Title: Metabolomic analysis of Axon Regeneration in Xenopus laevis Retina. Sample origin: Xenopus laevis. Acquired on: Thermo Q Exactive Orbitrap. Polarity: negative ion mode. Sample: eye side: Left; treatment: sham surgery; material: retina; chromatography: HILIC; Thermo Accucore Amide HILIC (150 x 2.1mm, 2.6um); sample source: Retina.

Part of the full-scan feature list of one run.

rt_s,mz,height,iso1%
17,306.7724,7.2e3,-
17,193.8150,7.2e3,-
17,108.9344,6.8e3,-
17,125.8991,6.4e3,-
17,114.9887,6.0e3,-
17,238.8581,5.7e3,-
17,315.8042,5.6e3,-
17,259.8162,5.4e3,-
17,249.0993,5.2e3,-
17,159.8443,4.8e3,-
17,228.9938,4.7e3,-
17,217.8652,4.6e3,-
17,250.1115,4.5e3,-
17,110.9326,4.3e3,-
17,143.8641,4.2e3,-
17,154.9228,4.1e3,-
17,482.7894,3.8e3,-
17,246.1247,3.7e3,-
17,247.8900,3.7e3,-
17,334.8639,3.6e3,-
17,255.7704,3.6e3,-
17,298.7405,3.3e3,-
17,87.7161,3.1e3,-
17,297.8272,3.0e3,-
17,254.9056,3.0e3,-
17,246.8046,2.9e3,-
17,159.8859,2.8e3,-
17,206.9212,2.7e3,-
18,107.9926,2.9e4,-
18,171.8313,7.7e3,-
18,208.9873,3.9e3,-
18,362.9699,3.7e3,-
19,91.0044,1.3e4,-
19,90.9932,2.4e3,-
22,107.9926,1.9e4,-
22,102.9556,9.9e3,-
22,82.9528,6.6e3,-
22,88.0027,2.5e3,-
22,84.9499,2.4e3,-
22,92.9270,1.7e3,-
23,135.9699,6.9e3,-
23,118.0134,4.0e3,-
24,87.7091,3.3e3,-
26,789.3464,2.2e3,-
26,87.7061,1.6e3,-
29,142.8956,2.4e4,-
29,128.9585,2.2e4,-
29,146.9376,1.9e4,-
29,182.8960,1.6e4,-
29,135.9699,1.3e4,-
29,179.8615,8.5e3,-
29,98.9056,6.8e3,-
29,192.9281,6.4e3,-
29,196.8521,1.8e3,-
30,191.8544,8.6e3,-
31,172.0920,2.7e3,-
31,87.7089,2.0e3,-
32,307.9608,2.2e4,-
32,186.1030,1.3e4,-
32,102.9556,1.2e4,-
32,258.9159,1.0e4,-
32,118.0134,4.9e3,-
32,246.1248,2.1e3,-
32,181.9756,2.1e3,-
32,240.9286,1.7e3,-
33,173.8282,2.2e3,-
35,191.9284,2.8e3,-
35,192.9320,2.1e3,-
38,248.9604,4.0e4,3
38,158.8458,4.0e4,-
38,421.2268,3.9e4,21
38,305.9633,3.3e4,-
38,139.0009,3.2e4,-
38,307.9608,3.2e4,-
38,157.8702,2.8e4,-
38,182.8959,2.7e4,-
38,148.0064,2.6e4,-
38,178.8147,2.4e4,-
38,142.8956,2.3e4,-
38,166.8323,2.3e4,-
38,316.9479,2.2e4,-
38,214.8795,2.2e4,-
38,135.9699,2.1e4,-
38,214.1345,1.9e4,14
38,201.8015,1.8e4,-
38,235.9259,1.8e4,-
38,164.0040,1.8e4,-
38,191.8545,1.8e4,-
38,176.8166,1.8e4,-
38,336.8590,1.7e4,-
38,129.9747,1.7e4,-
38,123.9009,1.6e4,-
38,326.8300,1.6e4,-
38,126.8799,1.5e4,-
38,179.9020,1.5e4,-
38,232.7635,1.5e4,-
38,230.7660,1.5e4,-
38,163.8386,1.4e4,-
38,309.9584,1.4e4,-
38,264.9345,1.2e4,-
